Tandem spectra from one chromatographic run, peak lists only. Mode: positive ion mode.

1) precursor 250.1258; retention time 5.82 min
mass/charge	int
193.0834	100.0
121.0670	89.0
120.0803	83.9
149.0616	74.6
147.0836	70.4
148.0780	59.3
188.0859	52.5
232.0971	48.3
192.0511	46.6
148.0869	45.8

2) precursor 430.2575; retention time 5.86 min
mass/charge	int
185.0937	100.0
334.1831	57.1
136.0617	56.3
167.0813	51.3
130.0480	46.2
298.1776	44.6
246.1388	43.7
411.1755	42.0
391.4656	38.7
350.8554	37.8

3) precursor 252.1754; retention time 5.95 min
mass/charge	int
193.0891	100.0
194.0927	42.5
119.0881	31.8
121.1000	30.2
175.0742	30.2
91.0553	24.1
175.1213	24.1
120.0833	22.9
175.1497	22.9
193.1006	22.4

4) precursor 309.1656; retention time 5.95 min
mass/charge	int
117.0587	100.0
260.0175	100.0
172.0777	93.0
110.0724	90.7
178.9751	86.0
149.0277	81.4
150.0180	81.4
164.0704	81.4
158.0544	79.1
264.1288	76.8

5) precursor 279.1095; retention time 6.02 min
mass/charge	int
149.0221	100.0
176.9843	88.8
219.0559	71.5
178.9989	46.7
203.0013	29.1
91.0555	26.5
162.9672	25.4
135.9460	23.1
165.9937	19.3
171.0363	17.3

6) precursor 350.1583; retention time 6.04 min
mass/charge	int
204.0660	100.0
130.0642	49.0
203.0818	45.8
158.0602	36.0
205.0731	29.5
175.0881	28.2
103.0548	23.1
332.1237	20.9
159.0661	18.5
84.0440	18.3

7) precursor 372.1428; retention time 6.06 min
mass/charge	int
187.1056	100.0
259.1371	91.8
335.1205	90.2
169.0956	88.5
335.1383	88.5
225.0791	77.0
274.1400	68.8
293.1094	67.2
146.0601	63.9
341.1230	63.9

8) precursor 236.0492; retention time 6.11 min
mass/charge	int
125.0016	100.0
176.9832	57.0
146.0637	42.0
105.0688	38.3
193.0276	32.6
110.0713	18.7
172.0797	18.7
134.9553	18.1
97.0390	17.6
176.0808	17.6

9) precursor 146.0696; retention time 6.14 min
mass/charge	int
91.0537	100.0
118.0649	97.7
144.0801	70.6
117.0579	47.2
89.0389	45.8
117.0678	38.0
143.0714	30.8
115.0538	30.2
118.0785	20.1
92.0575	13.6

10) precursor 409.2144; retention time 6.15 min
mass/charge	int
188.0708	100.0
205.0977	47.1
146.0600	41.2
144.0807	12.3
189.0732	10.6
159.0922	6.8
206.1001	6.4
170.0595	6.3
118.0653	5.8
147.0632	5.6

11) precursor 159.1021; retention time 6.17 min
mass/charge	int
132.0827	100.0
117.0567	36.2
115.0519	29.8
130.0655	27.1
89.0391	14.2
159.1048	11.7
142.0650	11.4
143.0674	11.3
90.0445	8.9
89.0318	8.5

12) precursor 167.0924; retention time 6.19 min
mass/charge	int
135.0541	100.0
122.0603	49.0
152.0563	27.4
136.0601	23.1
107.0591	22.6
120.0762	14.1
121.0477	14.1
125.0517	14.1
105.0374	13.7
107.0805	13.7

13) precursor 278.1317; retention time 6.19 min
mass/charge	int
149.0249	100.0
122.0594	87.2
176.9821	78.5
129.0657	73.8
219.0538	62.8
233.0913	60.8
179.0003	37.7
118.0634	30.8
202.9995	30.0
233.1071	28.5

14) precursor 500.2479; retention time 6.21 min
mass/charge	int
296.1272	100.0
167.0816	30.2
150.0549	20.2
201.0689	14.6
297.1274	14.1
151.0601	14.0
135.0564	13.7
188.0669	12.5
84.0437	11.0
233.0898	10.2

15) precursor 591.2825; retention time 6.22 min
mass/charge	int
296.1247	100.0
167.0816	19.6
298.0922	18.1
297.1281	16.8
233.0911	11.9
150.0544	11.8
136.0622	8.9
296.1559	8.5
151.0624	8.3
296.1605	8.2

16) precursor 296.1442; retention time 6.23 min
mass/charge	int
136.0616	100.0
150.0548	45.8
167.0821	43.9
122.0598	33.9
151.0620	26.6
135.0561	25.8
84.0441	23.1
233.0919	23.1
130.0501	17.4
120.0441	17.1

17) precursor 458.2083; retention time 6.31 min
mass/charge	int
374.1325	100.0
440.1584	65.8
404.1435	47.5
422.1558	39.7
375.1334	36.1
233.0987	35.6
440.1779	30.1
374.1880	27.4
201.0677	25.6
456.2340	23.3

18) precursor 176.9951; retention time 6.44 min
mass/charge	int
91.0584	100.0
136.0726	82.9
151.0528	82.9
97.0887	78.0
121.0430	75.6
84.0427	73.2
119.0518	73.2
138.0583	68.3
97.0239	63.4
106.9934	58.5

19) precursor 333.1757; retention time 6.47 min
mass/charge	int
145.0752	100.0
169.0739	65.4
187.0841	45.9
204.1106	39.0
129.0643	14.1
147.0756	13.1
258.7848	11.1
170.0795	9.9
261.1221	9.1
243.0779	8.9

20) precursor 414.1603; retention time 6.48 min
mass/charge	int
281.0984	100.0
136.0612	39.2
162.0404	30.4
281.1217	10.9
282.1047	7.4
137.0630	6.8
120.0652	5.3
136.0709	5.1
135.0240	4.8
267.0841	3.7

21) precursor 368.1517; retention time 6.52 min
mass/charge	int
307.1093	100.0
175.0853	63.0
324.1417	60.8
106.0640	50.8
160.0399	45.2
147.0910	38.0
114.0371	33.4
151.0856	31.4
174.0580	28.0
209.0954	27.8

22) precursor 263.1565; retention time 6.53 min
mass/charge	int
120.0798	100.0
151.9714	45.3
263.1559	45.3
161.9673	37.3
119.9437	25.3
217.1326	25.3
145.9621	24.7
187.1538	24.0
175.1112	23.3
207.1015	23.3

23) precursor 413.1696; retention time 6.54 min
mass/charge	int
281.1000	100.0
136.0626	73.6
162.0422	37.2
395.1832	21.7
205.1040	20.2
188.1100	19.1
377.1631	17.9
166.0854	17.0
103.0606	15.0
227.1299	14.7

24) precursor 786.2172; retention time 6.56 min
mass/charge	int
348.0669	100.0
439.0993	90.8
136.0624	40.9
440.0943	18.6
349.0786	12.8
359.1336	10.0
205.0973	7.9
422.0891	7.5
350.0737	7.4
250.0896	6.1

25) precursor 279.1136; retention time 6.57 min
mass/charge	int
149.0226	100.0
176.9836	69.2
219.0488	34.6
149.0362	32.1
219.0649	31.4
153.9543	30.8
153.0631	28.2
202.9944	22.4
220.0566	21.1
236.0220	19.6

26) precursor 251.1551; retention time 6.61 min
mass/charge	int
188.1066	100.0
234.1133	73.3
120.0801	57.3
235.1174	19.9
166.0837	19.0
103.0542	16.7
128.0470	14.1
166.0880	12.2
166.0795	11.1
146.0569	10.0

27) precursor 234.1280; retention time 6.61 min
mass/charge	int
188.1098	100.0
176.9850	28.1
103.0536	27.0
91.0561	23.6
117.0393	19.7
175.0747	19.1
157.0854	18.5
170.0974	18.5
118.0667	18.0
175.0281	18.0

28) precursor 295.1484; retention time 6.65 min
mass/charge	int
120.0808	100.0
166.0853	37.5
84.0436	20.8
103.0530	19.6
186.0914	16.9
232.0966	9.8
278.1033	9.6
167.0918	7.6
130.0490	7.4
121.0835	7.3

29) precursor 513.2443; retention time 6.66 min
mass/charge	int
377.1458	100.0
495.1914	94.7
137.0710	63.5
495.2133	63.5
496.2013	52.9
185.0725	47.6
248.1061	34.1
496.1820	32.4
130.0661	27.1
508.2265	26.5

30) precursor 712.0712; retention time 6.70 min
mass/charge	int
173.1284	100.0
201.1234	45.9
129.1021	27.1
228.1330	19.9
183.1126	14.9
157.0975	14.0
300.1913	12.3
357.2157	9.8
428.2547	9.6
527.3172	9.4

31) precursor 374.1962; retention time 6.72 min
mass/charge	int
180.0844	100.0
210.0866	99.2
227.1178	94.1
372.1512	75.4
242.1040	56.8
210.0986	53.4
372.1468	52.5
192.0847	51.7
180.0724	48.3
167.0703	45.8

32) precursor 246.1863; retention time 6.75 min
mass/charge	int
85.0281	100.0
187.0964	31.4
86.0310	7.3
144.1009	5.1
84.0788	3.6
86.0963	3.1

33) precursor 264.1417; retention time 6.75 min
mass/charge	int
218.1184	100.0
200.1063	84.8
158.0959	82.2
186.0923	80.8
157.0849	39.6
143.0735	37.0
158.1053	27.8
264.1395	25.6
128.0621	25.2
91.0569	23.7

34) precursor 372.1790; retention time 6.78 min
mass/charge	int
354.1454	100.0
180.0802	38.8
225.1012	31.8
355.1463	26.0
210.0894	17.6
181.0872	17.4
209.0822	13.6
354.1872	11.2
354.1938	9.5
309.1235	7.8

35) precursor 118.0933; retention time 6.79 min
mass/charge	int
105.0375	100.0
93.0116	33.7
88.0755	32.6
96.0402	31.5
112.9649	30.3
116.1253	7.9

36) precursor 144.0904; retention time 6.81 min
mass/charge	int
84.9658	100.0
121.9640	96.7
101.9400	93.3
136.9526	83.4
103.0559	80.0
84.9574	76.7
92.9481	76.7
116.9813	73.3

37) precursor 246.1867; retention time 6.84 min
mass/charge	int
85.0282	100.0
187.0966	38.9
144.1009	7.5
86.0324	5.5
188.0991	5.2

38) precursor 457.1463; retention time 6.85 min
mass/charge	int
439.1020	100.0
359.1345	83.4
243.0847	55.9
172.0905	45.4
440.1040	32.4
216.0757	26.2
98.9839	21.1
414.1024	19.0
243.0994	18.1
457.1525	17.9

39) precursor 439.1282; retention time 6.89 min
mass/charge	int
116.0703	100.0
333.0757	91.2
392.7053	73.7
328.1495	70.2
226.0432	63.2
243.0731	63.2
414.0843	63.2
212.9985	61.4
215.0252	59.7
312.1817	59.7

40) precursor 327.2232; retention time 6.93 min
mass/charge	int
133.0857	100.0
280.1648	59.5
98.9825	47.3
281.2121	46.6
246.0826	44.3
132.0455	40.5
154.0876	33.6
194.0505	33.6
205.1959	29.8
175.0929	28.2

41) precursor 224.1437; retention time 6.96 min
mass/charge	int
121.0652	100.0
165.0521	90.7
93.0703	44.4
91.0549	40.2
166.0562	17.5
179.0888	13.7
94.0642	12.0
122.0523	11.4
89.0363	10.8
222.1049	8.0

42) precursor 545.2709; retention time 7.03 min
mass/charge	int
250.1187	100.0
232.1106	33.6
121.0749	30.3
251.1174	23.5
233.0919	20.6
147.0776	14.5
185.0904	11.2
187.0847	11.0
415.0224	9.4
250.1585	9.2

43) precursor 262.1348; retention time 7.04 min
mass/charge	int
136.9537	100.0
216.1149	78.0
201.0897	67.9
201.0993	51.4
156.0788	48.6
197.0164	44.0
159.9717	41.3
190.0634	39.5
131.0624	35.8
140.0533	35.8

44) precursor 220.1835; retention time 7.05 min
mass/charge	int
136.9521	100.0
161.0976	97.4
176.9880	87.6
162.0998	45.1
121.0646	40.7
78.9970	35.4
90.0430	31.9
177.0205	30.1
115.0637	29.2
107.0520	28.3

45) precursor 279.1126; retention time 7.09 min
mass/charge	int
149.0229	100.0
176.9860	52.7
219.0564	27.4
121.0274	18.6
153.9590	16.0
84.0419	15.6
177.9770	12.7
173.0484	12.5
150.0292	12.4
197.0014	10.5

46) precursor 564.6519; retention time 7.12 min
mass/charge	int
198.0899	100.0
216.0998	82.9
301.1867	72.0
86.0967	63.9
110.0701	55.9
143.1184	46.2
329.1819	44.5
235.1190	32.8
558.9471	26.8
558.6115	23.5

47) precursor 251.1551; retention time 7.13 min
mass/charge	int
105.0705	100.0
234.1088	38.2
99.0551	28.7
84.0435	22.2
119.0893	18.3
173.0792	16.3
233.0903	14.6
91.0494	14.3
103.0543	12.9
84.9757	12.1

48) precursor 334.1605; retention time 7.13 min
mass/charge	int
188.0692	100.0
118.0650	27.2
146.0622	21.9
225.1014	21.8
205.0958	19.4
144.0803	10.2
189.0740	9.9
317.1145	9.9
84.0444	8.5
132.0810	8.0

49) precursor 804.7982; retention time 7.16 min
mass/charge	int
313.1886	100.0
362.2042	99.3
183.0747	83.7
129.1017	69.1
186.0867	56.3
216.1313	44.8
201.0880	39.8
283.1046	38.8
284.1599	29.9
475.2884	29.6

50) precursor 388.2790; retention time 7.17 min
mass/charge	int
371.2284	100.0
133.0865	79.2
177.1134	65.6
89.0594	31.8
265.1690	13.4
149.0215	12.0
327.2032	11.8
239.1439	11.6
104.0497	8.8
239.1551	8.1

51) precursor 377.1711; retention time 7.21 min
mass/charge	int
243.0882	100.0
172.0861	46.7
216.0769	34.1
377.1764	25.8
198.0644	13.3
145.0751	12.2
235.1172	11.7
110.0712	9.7
359.1342	8.6
244.0914	7.7

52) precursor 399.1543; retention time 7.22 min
mass/charge	int
154.0876	100.0
397.1428	79.3
257.8424	75.8
91.0525	65.5
175.1233	62.1
178.9320	62.1
194.9441	62.1
264.2482	62.1
185.1029	60.3
228.1701	60.3

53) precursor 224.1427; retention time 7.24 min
mass/charge	int
165.0535	100.0
91.0536	69.0
93.0693	55.6
121.0639	43.2
119.0482	38.7
165.0688	24.4
77.0414	21.8
93.0836	10.6
163.0568	9.6
194.0944	8.7

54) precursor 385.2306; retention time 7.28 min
mass/charge	int
245.1339	100.0
368.1723	29.2
201.0970	25.4
222.0995	20.1
170.0655	18.7
247.0564	18.7
155.0811	17.2
176.9350	16.3
315.0498	16.3
303.0205	15.8

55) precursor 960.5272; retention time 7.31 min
mass/charge	int
701.3143	100.0
331.1278	86.2
444.2100	72.5
343.1996	52.1
960.5248	44.6
814.3961	40.0
472.2366	39.1
414.1917	37.9
786.3983	35.8
371.1871	33.7

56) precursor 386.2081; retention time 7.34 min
mass/charge	int
240.1124	100.0
241.1183	25.2
210.1026	20.4
213.1037	10.1
134.0722	9.5
94.0651	7.8
183.0900	7.1
135.0795	7.1
240.1460	6.1
181.0774	5.1

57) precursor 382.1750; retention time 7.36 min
mass/charge	int
257.0910	100.0
238.0928	48.3
240.1156	34.5
192.0724	33.9
193.0850	33.3
166.0888	30.5
167.0695	28.1
206.0808	28.1
225.1015	21.3
235.0824	20.7

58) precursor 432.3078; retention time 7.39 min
mass/charge	int
415.2521	100.0
133.0866	41.8
177.1094	33.2
416.2506	15.4
371.2254	9.9
415.3356	6.3
265.1656	6.2
327.2074	5.9
178.1180	5.5
239.1463	5.3

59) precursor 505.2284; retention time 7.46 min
mass/charge	int
461.2083	100.0
417.2183	71.2
462.2042	48.3
130.0514	35.6
254.0830	34.7
299.0689	34.7
477.8253	32.2
215.0476	31.3
230.9790	31.3
279.1699	31.3

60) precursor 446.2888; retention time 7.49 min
mass/charge	int
429.2305	100.0
383.2093	54.0
220.1078	40.7
366.1350	38.9
309.0600	32.7
312.0464	32.7
288.9349	31.9
375.1502	31.9
429.2477	31.0
121.0831	30.1

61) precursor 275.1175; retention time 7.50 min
mass/charge	int
176.9823	100.0
128.0567	29.6
167.0038	28.5
131.9727	26.8
184.0817	26.2
194.9954	21.2
235.0214	21.2
137.0726	20.1
121.0679	19.6
228.9083	19.6

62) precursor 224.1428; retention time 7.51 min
mass/charge	int
165.0544	100.0
93.0694	58.6
91.0545	42.0
121.0654	17.9
163.0381	13.5
165.0745	12.7
166.0577	9.8
149.0260	7.4
103.0583	7.1
119.0505	6.5

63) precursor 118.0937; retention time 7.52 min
mass/charge	int
107.0361	100.0
90.9459	68.3
105.0421	36.6
72.0479	14.6

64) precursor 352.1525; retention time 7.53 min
mass/charge	int
175.0852	100.0
309.2364	74.1
288.2119	67.9
158.0608	54.3
190.0845	45.7
95.0586	44.5
312.1140	43.2
103.0496	40.7
235.0988	40.7
238.1341	40.7

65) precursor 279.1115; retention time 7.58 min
mass/charge	int
149.0221	100.0
279.1143	53.9
176.9837	41.6
179.0053	26.4
153.9549	26.2
219.0539	22.7
158.9713	20.6
173.0546	18.0
200.0019	12.3
153.0688	11.5

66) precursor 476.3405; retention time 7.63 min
mass/charge	int
459.2791	100.0
133.0872	42.8
177.1088	24.1
459.3048	23.8
84.0794	19.4
406.7930	15.6
342.0178	12.7
154.1104	11.4
203.0983	11.4
461.2799	11.4

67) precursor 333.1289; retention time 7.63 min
mass/charge	int
260.0902	100.0
217.0971	96.8
261.0962	63.1
168.0823	62.6
155.0721	44.6
196.0746	38.7
214.0869	37.8
186.0912	34.2
242.0791	34.2
218.1021	31.1

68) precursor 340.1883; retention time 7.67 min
mass/charge	int
166.0869	100.0
91.0586	61.8
208.9672	25.5
185.1403	24.2
144.0927	22.8
176.9125	22.8
84.9601	22.1
232.1017	22.1
84.0469	21.5
266.9450	21.5

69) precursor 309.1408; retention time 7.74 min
mass/charge	int
158.0609	100.0
130.0633	64.9
276.8779	58.8
149.0217	57.9
120.0439	54.4
276.1018	54.4
176.0699	51.8
294.1161	51.8
130.0761	50.9
117.0566	48.2

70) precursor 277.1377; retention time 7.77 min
mass/charge	int
120.0796	100.0
176.9835	78.6
166.0868	77.5
84.0435	58.8
149.0227	56.3
178.9984	22.5
148.9884	21.8
203.0000	21.8
231.1066	20.5
219.0553	19.5

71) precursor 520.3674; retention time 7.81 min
mass/charge	int
503.3072	100.0
504.3131	37.6
177.1154	33.3
133.0863	23.5
283.1768	21.4
505.3075	20.9
445.5106	17.9
515.4855	17.9
129.1000	16.7
254.1611	15.8

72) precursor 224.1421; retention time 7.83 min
mass/charge	int
165.0540	100.0
93.0703	77.2
121.0680	49.0
91.0557	34.6
165.0698	24.9
119.0472	21.9
166.0568	20.2
122.0671	16.7
120.0901	16.0
79.0554	13.4

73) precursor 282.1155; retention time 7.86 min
mass/charge	int
200.0704	100.0
120.0802	99.6
103.0547	48.8
218.0801	48.5
236.0912	40.6
190.0869	26.1
157.0662	23.4
280.0920	20.0
150.0273	19.5
154.0620	18.1

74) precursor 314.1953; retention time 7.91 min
mass/charge	int
105.0680	100.0
192.0883	54.7
253.1065	40.9
268.1820	37.2
295.1129	37.2
267.9653	32.1
153.0196	29.9
184.0692	29.2
182.1221	26.3
182.0684	25.5

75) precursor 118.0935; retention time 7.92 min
mass/charge	int
87.0056	100.0
111.9713	87.9
99.9482	78.8
113.9628	39.4

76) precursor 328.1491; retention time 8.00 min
mass/charge	int
242.0890	100.0
108.0428	71.8
80.0486	34.3
328.1475	33.9
135.0417	29.8
147.0649	25.3
135.0545	24.5
243.0975	23.7
244.0323	21.2
249.0908	20.4

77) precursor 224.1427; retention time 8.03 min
mass/charge	int
165.0534	100.0
91.0541	67.2
93.0707	49.4
121.0632	41.9
121.0732	29.1
102.0444	14.1
149.0231	10.9
122.0668	9.9
77.0386	8.5
121.0864	8.1

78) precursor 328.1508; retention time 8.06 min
mass/charge	int
248.0914	100.0
249.0909	49.5
230.0782	38.4
200.0692	21.4
248.1073	19.9
186.9341	19.6
108.0472	18.4
184.0775	16.0
183.0656	15.7
202.0821	15.7

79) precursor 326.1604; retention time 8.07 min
mass/charge	int
248.0863	100.0
248.0992	92.9
230.0795	83.6
249.0913	61.3
220.1081	41.2
200.0728	33.2
231.0841	31.9
202.0742	30.2
174.0872	28.6
201.0845	26.0

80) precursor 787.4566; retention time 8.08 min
mass/charge	int
297.1978	100.0
297.1866	60.0
129.1055	45.6
412.2265	42.4
386.1380	40.8
200.1412	39.2
386.1682	36.0
110.0825	35.2
698.4191	32.0
593.0798	31.2

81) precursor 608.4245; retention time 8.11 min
mass/charge	int
591.3673	100.0
89.0605	88.4
591.3453	84.2
592.3676	80.0
86.0941	67.4
144.0631	56.8
419.2444	47.4
289.6925	45.3
588.5515	45.3
606.2826	45.3

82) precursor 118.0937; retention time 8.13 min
mass/charge	int
113.9661	100.0
108.0378	93.1
108.9611	86.2
115.0554	72.4
71.0263	20.7

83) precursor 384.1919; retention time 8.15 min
mass/charge	int
238.0971	100.0
239.1015	26.3
210.1014	10.3
211.0863	8.8
183.0912	7.9
130.0500	7.0
135.0784	6.4
147.0771	4.6
182.0836	4.4
92.0495	3.8

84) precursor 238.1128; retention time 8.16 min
mass/charge	int
211.0841	100.0
210.1003	92.0
183.1003	78.1
92.0491	43.5
183.0795	40.1
156.0816	30.4
192.0598	28.7
209.1008	28.3
158.0885	27.9
154.0651	24.5

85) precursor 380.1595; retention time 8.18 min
mass/charge	int
238.0976	100.0
255.0781	62.8
121.0523	32.2
239.1031	28.0
167.0707	26.8
223.0841	25.3
254.1151	24.0
120.0430	22.6
195.0929	22.1
210.0999	20.6

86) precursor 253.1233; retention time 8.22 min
mass/charge	int
138.0454	100.0
224.0969	96.8
120.0437	66.1
93.0544	62.9
194.0836	59.7
210.0973	59.7
94.0553	56.5
120.0812	54.8
184.9238	54.8
149.0837	53.2

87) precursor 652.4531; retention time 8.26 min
mass/charge	int
515.0303	100.0
473.4684	91.1
466.8464	86.7
635.3633	86.7
650.6387	86.7
411.9468	77.8
176.0949	75.6
89.0580	73.3
104.1262	68.9
146.0563	68.9

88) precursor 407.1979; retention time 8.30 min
mass/charge	int
261.1017	100.0
233.1055	61.5
262.1067	47.7
141.0554	40.6
217.0882	24.3
234.1109	23.9
93.0589	21.0
232.0979	14.8
206.0940	14.6
278.1299	12.1

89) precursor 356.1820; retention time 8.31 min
mass/charge	int
91.0543	100.0
210.0903	92.5
182.0979	54.2
227.1209	40.6
247.0942	31.5
338.1526	28.5
339.1333	16.4
211.1018	11.9
155.0856	11.7
89.0392	8.6

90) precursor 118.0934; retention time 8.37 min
mass/charge	int
118.0954	100.0
92.0456	10.4
102.1425	6.1

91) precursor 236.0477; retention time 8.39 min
mass/charge	int
125.0019	100.0
176.9857	73.8
175.0180	50.2
91.0532	33.3
106.9918	31.3
118.0658	30.2
130.0497	30.2
97.0056	24.6
220.0994	23.1
160.1198	21.5

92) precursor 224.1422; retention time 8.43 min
mass/charge	int
165.0558	100.0
93.0704	65.3
91.0545	63.3
121.0632	48.9
195.0981	19.2
94.0754	18.6
166.0546	17.5
165.0359	17.2
121.0748	14.4
163.0327	10.0

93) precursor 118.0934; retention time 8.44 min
mass/charge	int
90.9459	100.0
87.0141	96.2
105.0483	80.8
103.0543	57.7
98.8539	46.2
109.0825	46.2

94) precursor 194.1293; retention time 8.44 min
mass/charge	int
135.0448	100.0
107.0481	38.8
135.0591	36.9
105.0671	16.6
133.0669	14.8
192.1147	10.5
136.0600	9.8
134.0639	9.5
147.0942	9.2
90.0604	8.3

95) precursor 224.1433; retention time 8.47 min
mass/charge	int
165.0550	100.0
93.0698	61.6
121.0645	51.1
91.0552	39.8
165.0701	15.0
119.0517	12.8
103.0544	11.3
92.0644	9.6
107.0505	9.4
181.0102	5.9

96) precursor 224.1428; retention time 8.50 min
mass/charge	int
165.0530	100.0
91.0518	62.7
121.0654	52.1
93.0711	26.7
166.0567	24.8
79.0568	17.7
224.1414	13.4
94.0708	12.3
122.0681	9.3
165.1742	9.3

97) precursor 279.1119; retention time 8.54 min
mass/charge	int
149.0214	100.0
176.9844	77.1
219.0576	50.8
153.9579	28.9
136.9561	20.5
162.9705	19.8
238.0507	18.4
202.9971	15.8
154.0734	13.4
177.9894	13.4

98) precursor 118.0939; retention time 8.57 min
mass/charge	int
106.0218	100.0
73.8706	15.0
83.3494	15.0

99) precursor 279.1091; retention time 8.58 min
mass/charge	int
176.9832	100.0
149.0225	78.0
279.1070	66.1
194.9925	54.0
177.9864	39.9
201.0471	37.1
202.9985	36.4
153.0650	26.2
219.0562	24.3
205.0141	20.8

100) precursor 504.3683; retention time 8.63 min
mass/charge	int
487.3159	100.0
488.3095	23.0
133.0856	22.4
487.3820	16.9
237.9353	13.4
454.9921	12.8
143.1096	11.9
239.9684	11.0
305.1353	10.8
312.9393	10.8

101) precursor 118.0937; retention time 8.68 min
mass/charge	int
118.0957	100.0
109.0058	52.6
108.8428	36.8
108.0028	21.1
92.0544	15.8

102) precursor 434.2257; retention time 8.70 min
mass/charge	int
287.1419	100.0
159.0822	77.3
305.1531	34.1
179.0506	31.5
202.1225	29.7
359.1590	18.5
305.1376	17.1
360.1689	15.9
84.0431	15.1
162.0218	14.1

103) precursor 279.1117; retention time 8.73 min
mass/charge	int
149.0212	100.0
176.9854	96.1
219.0563	62.9
149.0353	37.4
201.0451	24.4
178.9962	24.1
173.0476	23.8
196.0004	23.8
148.9906	23.5
215.0208	23.5

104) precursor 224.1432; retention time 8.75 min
mass/charge	int
165.0547	100.0
91.0545	53.7
93.0687	52.0
121.0653	31.6
224.1435	26.6
166.0666	13.5
166.0544	12.4
103.0522	10.3
222.1141	9.8
119.0467	8.7

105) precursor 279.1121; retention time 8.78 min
mass/charge	int
176.9841	100.0
149.0199	71.9
177.9777	29.8
219.0549	27.7
176.9996	26.0
205.0119	25.7
203.0014	22.6
183.0325	21.6
173.0440	20.2
150.0255	19.2

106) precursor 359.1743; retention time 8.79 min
mass/charge	int
135.0547	100.0
89.0400	46.8
89.0464	36.3
154.0849	36.3
139.0854	34.7
319.0812	34.7
309.7143	30.7
122.0637	29.9
231.0906	29.0
323.1879	29.0

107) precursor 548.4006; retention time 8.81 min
mass/charge	int
531.3335	100.0
532.3383	55.0
532.3312	39.5
531.3648	21.5
320.9256	17.1
337.2351	16.8
290.2030	16.3
409.0422	13.8
531.4084	12.7
338.2253	12.2

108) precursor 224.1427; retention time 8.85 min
mass/charge	int
165.0539	100.0
93.0694	53.3
121.0658	53.1
91.0517	20.4
119.0474	17.1
224.1413	16.7
91.0674	10.6
147.0791	8.5
95.0606	7.7
163.0523	6.5

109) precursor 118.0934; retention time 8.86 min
mass/charge	int
87.0041	100.0
113.9595	97.0
111.9843	94.0
96.0282	91.0
109.0282	42.4
110.1226	21.2

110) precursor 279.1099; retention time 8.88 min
mass/charge	int
149.0221	100.0
176.9835	31.4
202.9984	27.0
153.9510	25.3
176.9930	24.1
219.0536	23.5
128.0636	20.0
212.9884	19.2
149.0449	18.9
171.0338	18.9

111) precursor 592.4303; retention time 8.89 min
mass/charge	int
575.3594	100.0
576.3810	22.6
99.0785	12.6
575.4207	11.0
513.1976	10.3
575.3287	10.3
413.0163	9.6
133.0878	9.4
372.9947	9.4
494.9039	9.1

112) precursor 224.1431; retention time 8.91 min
mass/charge	int
93.0689	100.0
165.0536	90.0
91.0533	75.8
121.0640	54.8
166.0576	27.8
163.0427	14.4
94.0730	13.9
119.0477	13.7
122.0675	13.1
201.0332	8.7

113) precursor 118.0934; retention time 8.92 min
mass/charge	int
89.0392	100.0
105.0483	87.5
116.0230	78.1
97.9716	59.4

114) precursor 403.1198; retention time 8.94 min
mass/charge	int
385.0806	100.0
313.1003	36.1
403.1210	26.3
345.0870	22.4
296.0732	16.7
386.0863	14.8
174.0553	12.4
297.0708	10.7
386.0731	9.1
99.0686	8.7

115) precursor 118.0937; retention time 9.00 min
mass/charge	int
89.0392	100.0
113.9644	83.3
111.9875	76.6
102.0636	56.7
101.1240	33.3

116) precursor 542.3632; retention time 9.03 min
mass/charge	int
185.0974	100.0
498.3321	49.5
376.1975	22.5
127.0324	20.7
140.0671	20.0
499.3205	18.9
187.0992	15.1
499.3478	13.7
250.1187	13.3
422.3550	13.3

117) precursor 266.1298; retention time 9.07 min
mass/charge	int
137.0700	100.0
204.0822	53.3
248.1035	52.5
175.0847	35.8
170.0654	31.7
134.9979	30.8
106.0596	30.0
105.0373	29.2
263.9770	29.2
130.0619	28.3

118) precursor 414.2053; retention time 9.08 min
mass/charge	int
268.1086	100.0
269.1110	23.3
135.0792	20.0
241.0944	16.6
236.0814	14.5
268.1506	10.5
209.0944	9.2
182.0786	8.4
181.0716	6.0
254.0916	5.7
